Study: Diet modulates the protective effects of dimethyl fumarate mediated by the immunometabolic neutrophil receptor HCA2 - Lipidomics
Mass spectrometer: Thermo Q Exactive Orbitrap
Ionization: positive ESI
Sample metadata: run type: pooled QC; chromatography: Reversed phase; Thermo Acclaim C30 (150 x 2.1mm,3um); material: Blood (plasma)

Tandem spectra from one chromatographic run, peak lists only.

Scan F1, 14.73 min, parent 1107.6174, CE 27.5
Very strong: 652.605,776.594
Strong: 91.950,835.667
Medium: 86.097,87.969,462.157,740.848,851.518

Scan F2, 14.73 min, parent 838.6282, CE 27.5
Very strong: 655.614
Strong: 86.097,146.982,184.074,654.609,779.606
Medium: 87.100,148.986,653.604,778.594
Weak: 91.948,91.954,147.985,615.618

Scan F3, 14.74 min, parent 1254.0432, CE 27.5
Very strong: 633.509,643.529
Strong: 91.949
Medium: 91.955,223.145,365.340,411.348,433.328,461.361,672.037,699.050,719.740,895.428,1175.964

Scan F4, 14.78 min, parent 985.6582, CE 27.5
Very strong: 91.950,652.609,776.589
Strong: 86.097,309.279,941.528
Medium: 69.083,72.878,75.961,79.037,105.895,626.527,683.211

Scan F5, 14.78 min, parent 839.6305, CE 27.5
Very strong: 184.074
Strong: 86.097,91.951,146.982,655.610,656.620,780.599
Medium: 87.100,109.907,122.060,217.113,612.861,654.604,760.345

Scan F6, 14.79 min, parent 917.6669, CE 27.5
Very strong: 184.074,652.604,776.600
Strong: 91.951
Medium: 86.097,146.983,186.967,334.406,609.050,774.748,835.664

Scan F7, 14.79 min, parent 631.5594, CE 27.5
Very strong: 91.950
Strong: 84.090,109.989,159.115

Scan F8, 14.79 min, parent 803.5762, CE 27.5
Very strong: 184.074
Medium: 91.949,164.009,185.077
Weak: 86.097,91.955,120.967,662.562,737.534,760.539

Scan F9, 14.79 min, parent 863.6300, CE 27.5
Very strong: 184.074,680.568,737.106
Strong: 70.978,134.163,138.182

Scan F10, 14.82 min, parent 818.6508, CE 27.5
Very strong: 184.074
Medium: 185.078,186.079
Weak: 86.097,91.953,187.082,818.642

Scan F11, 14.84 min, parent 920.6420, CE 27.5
Very strong: 91.950,652.601,776.590
Strong: 86.097
Medium: 184.909,220.826,365.651,369.698,388.976,652.923,730.079

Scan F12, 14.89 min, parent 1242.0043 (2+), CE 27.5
Very strong: 652.602,776.596
Strong: 653.606,777.599,835.670,836.672
Medium: 654.612,778.604,837.675
